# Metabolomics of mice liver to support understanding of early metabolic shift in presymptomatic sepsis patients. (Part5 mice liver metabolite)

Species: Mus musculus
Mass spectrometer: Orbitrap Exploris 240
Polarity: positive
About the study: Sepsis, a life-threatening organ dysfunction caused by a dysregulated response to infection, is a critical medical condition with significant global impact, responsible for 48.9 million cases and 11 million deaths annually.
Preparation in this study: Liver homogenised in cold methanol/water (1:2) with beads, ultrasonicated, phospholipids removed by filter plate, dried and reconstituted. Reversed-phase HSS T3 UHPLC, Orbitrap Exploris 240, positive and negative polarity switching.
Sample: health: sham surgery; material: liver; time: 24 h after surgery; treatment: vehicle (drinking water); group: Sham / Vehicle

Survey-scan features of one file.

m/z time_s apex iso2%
73.065 4 4.0e6 -
132.958 16 1.8e6 -
117.959 17 2.0e6 10
117.959 28 1.3e6 -
117.959 37 1.5e6 -
117.959 42 1.4e6 -
117.959 45 1.4e6 -
117.959 48 1.5e6 -
117.959 54 1.6e6 -
203.223 55 3.8e7 -
305.148 55 1.3e6 34
146.165 58 1.5e7 -
119.019 61 1.6e6 14
84.960 61 1.6e6 -
117.959 63 1.3e6 -
133.097 64 2.9e6 -
116.071 64 2.7e6 -
147.113 65 3.9e6 -
130.086 65 1.7e6 -
169.095 65 1.3e6 -
298.187 65 1.3e6 -
122.924 65 7.3e6 -
196.878 65 3.5e6 -
223.025 65 2.6e6 -
207.051 65 2.4e6 -
180.904 65 2.0e6 -
258.899 65 1.9e6 -
190.912 65 1.6e6 -
171.053 65 1.3e6 -
174.896 65 1.1e6 -
185.069 65 1.1e6 -
112.896 66 1.6e6 -
106.050 67 3.1e6 -
170.092 67 1.8e6 -
161.128 67 1.1e6 -
156.077 68 3.1e7 -
126.022 68 2.3e7 4
110.071 68 7.9e6 -
189.160 68 1.6e6 -
134.045 68 1.4e6 -
184.073 69 1.2e8 1
113.000 69 4.6e6 -
222.029 69 1.3e6 -
272.089 69 3.1e6 -
84.044 71 1.2e6 -
147.076 71 1.6e7 -
130.050 71 9.4e6 -
120.102 72 1.8e8 -
102.091 72 1.2e7 -
121.105 73 9.8e6 -
175.119 73 6.2e6 -
104.107 73 1.3e6 -
258.110 73 6.4e7 1
192.123 73 3.4e6 -
170.092 73 3.1e6 -
157.170 73 1.2e6 -
280.092 73 1.1e6 -
296.066 73 1.1e6 -
198.124 74 3.8e6 -
198.097 74 3.0e6 -
180.087 74 1.4e6 -
203.053 75 5.2e6 -
219.027 75 1.6e6 8
104.107 77 1.7e8 -
105.110 77 9.3e6 -
118.086 77 1.9e8 -
221.186 77 1.3e7 -
235.165 77 1.0e7 -
237.181 77 1.7e6 -
120.102 79 3.4e6 -
173.042 79 3.2e6 -
246.156 79 2.5e6 -
198.089 80 1.1e7 -
244.079 80 2.3e6 -
126.055 80 1.4e6 -
260.053 80 1.2e6 6
246.181 81 1.8e7 -
204.087 81 3.7e6 -
187.037 81 3.6e6 -
113.000 81 3.5e6 -
104.071 82 7.0e6 -
87.044 82 3.9e6 -
86.060 82 2.2e6 -
171.169 83 2.9e8 -
170.163 83 3.3e6 -
102.091 83 1.5e6 -
117.959 83 1.4e6 -
162.112 84 2.9e8 1
103.039 84 6.9e6 -
202.078 84 1.5e6 -
116.070 88 7.9e7 -
117.074 88 4.2e6 -
162.076 88 1.5e6 -
337.161 88 1.1e6 -
70.065 89 1.1e7 -
137.071 90 1.5e6 -
244.079 90 1.9e6 1
204.087 91 2.7e6 -
186.076 91 2.2e6 -
138.055 91 1.6e6 -
114.066 92 3.0e6 -
117.959 92 1.5e6 -
132.077 93 4.1e7 -
118.086 93 7.6e6 -
427.095 93 3.4e6 -
146.118 93 2.9e6 -
144.102 93 2.4e6 -
133.080 93 1.8e6 -
90.055 93 1.8e6 -
189.135 93 1.5e6 -
134.117 96 1.9e7 -
135.121 96 1.2e6 -
230.096 97 1.6e7 4
186.106 97 1.5e6 4
117.959 103 1.4e6 -
74.096 104 1.5e6 -
203.150 106 1.7e7 -
80.049 107 1.5e6 -
80.049 109 1.8e7 -
72.081 110 1.3e7 -
118.086 110 1.2e7 -
160.133 110 6.8e6 -
265.112 113 1.4e7 4
222.112 113 1.2e6 -
198.209 114 3.5e6 -
224.128 114 8.1e6 1
274.187 115 1.7e6 -
162.076 116 8.5e6 1
116.071 116 2.0e6 -
130.050 116 1.9e6 -
212.113 118 2.0e6 -
217.068 118 1.6e6 -
205.100 121 1.6e6 5
418.157 124 1.5e6 3
160.133 130 2.4e7 -
150.058 141 5.1e6 5
133.032 141 1.5e6 5
204.123 148 5.5e6 1
130.050 158 4.9e6 1
172.097 161 2.2e6 -
114.055 161 1.1e6 -
117.959 168 1.6e6 -
187.058 172 1.5e6 -
112.050 202 1.3e6 -
132.102 229 2.2e6 1
86.096 229 2.0e6 -
117.959 230 1.5e6 -
132.102 230 4.0e6 -
86.096 230 3.6e6 -
96.159 241 5.2e6 -
141.158 241 1.3e6 3
142.165 242 1.0e7 1
117.959 247 1.5e6 -
86.096 250 5.9e6 -
132.102 252 1.3e7 -
86.096 252 9.0e6 -
222.112 254 3.2e6 -
137.046 257 4.5e7 -
159.028 257 3.4e6 -
273.084 257 2.0e6 -
295.066 257 1.1e6 -
80.049 258 2.4e6 -
224.128 259 2.1e7 1
248.149 259 1.7e6 -
117.959 259 1.4e6 -
112.051 264 4.0e6 -
182.081 265 5.3e6 -
165.055 265 2.3e6 -
288.203 266 2.8e6 -
158.154 267 1.4e6 -
258.108 269 1.5e6 -
126.066 269 1.1e6 -
307.083 271 1.7e7 -
613.159 271 1.4e7 11
213.123 271 6.2e6 1
667.079 271 1.4e6 19
308.081 271 1.3e6 -
279.101 271 1.1e6 -
202.180 271 2.6e7 -
306.155 271 9.9e6 -
371.113 271 2.2e6 -
261.144 272 1.8e7 -
282.120 272 1.7e6 -
248.149 273 1.1e7 1
262.153 273 1.6e6 -
153.041 274 5.2e6 -
260.160 275 1.2e6 -
113.035 277 1.2e7 1
171.149 277 1.0e7 -
267.059 277 1.0e7 1
245.077 277 4.2e6 -
306.155 277 1.8e6 -
511.128 277 1.2e6 -
350.181 277 1.8e6 2
260.160 281 2.1e6 -
124.053 283 1.1e6 -
123.055 284 1.5e8 -
307.025 284 1.3e6 45
185.165 285 2.5e6 -
233.150 285 1.4e6 -
194.118 286 7.5e6 1
218.139 287 1.4e7 1
219.712 287 1.2e6 -
288.203 290 1.7e6 -
276.144 291 9.3e6 -
271.065 295 1.8e6 -
153.066 296 1.2e6 -
203.139 300 1.8e6 -
268.104 301 2.3e6 -
288.203 301 1.1e6 -
247.111 302 1.2e6 4
261.145 302 1.1e6 -
322.187 303 3.0e6 -
137.046 304 5.0e7 -
537.169 304 2.1e7 4
269.088 304 1.7e7 1
559.151 304 1.3e7 4
362.086 304 5.7e6 2
262.165 304 2.1e6 -
575.125 304 1.3e6 -
307.044 304 1.6e6 8
291.070 305 5.0e6 1
203.139 309 1.3e6 -
151.096 309 1.7e6 -
137.046 311 8.7e6 -
184.060 311 4.4e6 -
275.075 311 1.9e6 -
208.133 314 1.1e6 -
189.123 315 2.9e6 -
217.155 319 2.4e6 -
153.041 321 1.7e7 -
285.083 321 1.2e7 2
307.065 321 6.1e6 2
323.039 321 1.4e6 6
290.160 322 1.2e7 2
268.104 323 4.1e6 -
243.183 325 4.8e6 -
334.186 328 2.4e6 -
164.074 328 2.1e6 -
174.136 331 8.1e7 1
128.131 331 2.6e7 -
196.118 331 2.4e6 -
664.172 331 1.4e6 11
157.110 331 1.1e6 -
127.125 332 5.6e6 -
173.130 332 4.9e6 -
221.095 332 1.4e6 -
265.079 332 1.2e6 -
322.187 333 2.6e6 -
227.139 334 4.4e6 -
334.186 334 3.0e6 -
166.086 334 3.4e7 -
120.081 334 2.0e7 -
188.068 334 1.4e6 -
249.127 336 1.4e6 -
243.183 338 6.9e6 -
485.359 338 1.1e6 -
253.118 339 1.5e6 -
302.196 340 1.1e6 -
195.123 341 6.9e6 1
334.186 341 2.1e6 -
219.134 341 1.7e6 -
203.139 344 1.9e6 -
384.772 345 1.4e6 -
220.118 348 3.6e7 1
242.100 348 6.3e6 -
260.160 348 2.5e6 -
202.107 348 1.2e6 -
132.958 348 1.1e6 -
196.097 349 1.6e6 -
203.139 352 3.1e6 -
233.149 353 2.6e6 -
384.772 353 1.6e6 -
304.175 354 1.3e7 2
132.958 354 1.1e6 -
316.212 355 5.8e6 2
376.187 357 5.9e6 3
231.170 357 1.8e6 -
243.134 359 1.3e6 -
239.149 360 9.1e6 1
203.139 360 3.3e6 -
86.096 360 1.2e6 -
538.810 361 1.2e6 -
247.129 362 1.2e6 -
423.258 362 3.6e6 -
235.111 363 1.3e6 -
410.227 364 1.9e6 -
253.118 364 1.3e6 -
302.219 365 1.9e6 -
500.259 366 3.9e6 -
300.199 366 1.5e6 -
132.958 366 1.1e6 -
146.118 368 3.5e6 -
86.096 368 1.8e6 -
159.065 369 3.5e6 -
188.071 370 4.9e6 1
231.170 370 3.1e6 -
205.097 370 2.9e6 -
229.155 370 1.5e6 -
199.058 370 1.1e6 -
387.272 370 1.1e6 -
316.212 370 1.1e7 2
117.055 371 1.4e6 -
237.123 372 1.9e6 -
146.118 372 8.9e6 -
155.154 372 6.2e6 -
86.096 372 3.6e6 -
267.134 372 1.7e6 -
300.200 373 4.9e6 -
283.175 373 3.7e6 -
657.976 375 1.5e6 -
658.176 375 1.4e6 -
217.155 376 2.3e6 -
246.170 377 2.9e6 -
690.789 378 6.3e6 -
690.990 378 4.3e6 -
691.190 378 2.4e6 -
348.138 378 1.3e6 -
362.218 378 1.1e6 -
690.589 378 6.2e6 -
862.984 378 3.9e6 -
863.234 378 3.9e6 -
690.389 378 3.2e6 -
575.658 378 2.4e6 -
575.826 378 2.0e6 -
862.733 378 2.0e6 -
575.491 378 1.1e6 -
441.788 379 1.2e6 -
231.170 380 1.0e7 1
217.155 380 1.9e6 -
237.123 380 2.3e6 -
130.159 381 2.0e6 -
344.228 382 3.7e6 3
114.091 382 2.8e6 -
456.743 382 2.2e6 -
327.201 382 1.1e6 -
272.186 383 1.1e6 -
180.102 385 5.4e6 -
234.133 388 3.2e7 1
256.116 388 9.2e6 1
104.071 388 3.0e6 -
388.254 389 5.6e6 3
245.186 389 1.8e6 -
227.175 391 3.0e6 -
263.142 391 1.7e6 -
265.155 392 6.4e6 -
522.289 394 1.3e6 -
432.281 395 2.7e6 -
231.170 395 1.7e6 -
245.186 396 5.0e6 -
561.299 398 5.2e6 -
561.049 398 4.1e6 -
747.729 398 2.7e6 -
476.307 399 2.4e6 -
483.762 400 2.4e6 -
238.099 401 2.1e7 32
245.186 401 6.0e6 -
430.244 401 4.0e6 -
444.255 401 1.1e6 -
221.111 402 1.2e7 4
217.155 402 3.4e6 -
224.084 402 2.8e6 -
239.137 402 1.4e6 -
659.860 403 1.6e6 -
520.333 403 1.7e6 -
508.729 406 5.9e6 -
251.139 406 1.9e6 3
588.018 406 1.3e6 -
519.720 406 1.2e6 -
279.170 407 4.4e6 -
564.360 407 1.4e6 -
277.157 409 1.7e6 -
559.984 410 2.8e6 -
170.118 411 4.0e6 -
210.110 411 1.9e6 -
279.170 411 4.3e6 -
172.133 413 2.2e6 -
226.141 413 1.1e6 -
582.659 413 1.2e6 -
267.132 414 2.2e6 -
200.128 414 1.5e6 -
757.144 414 1.2e6 -
159.065 415 4.9e6 -
236.113 415 3.7e6 -
245.186 415 8.6e6 -
217.107 415 5.7e6 -
267.168 416 1.5e6 -
492.237 417 1.9e6 -
342.239 417 1.9e6 -
629.301 417 1.4e6 -
276.181 417 1.2e6 -
681.356 418 2.1e6 -
279.170 419 4.0e6 -
320.207 420 1.2e6 -
618.349 421 4.2e6 -
618.098 421 3.3e6 -
763.326 421 2.9e6 -
826.852 421 2.7e6 -
763.249 421 2.5e6 -
763.480 421 2.5e6 -
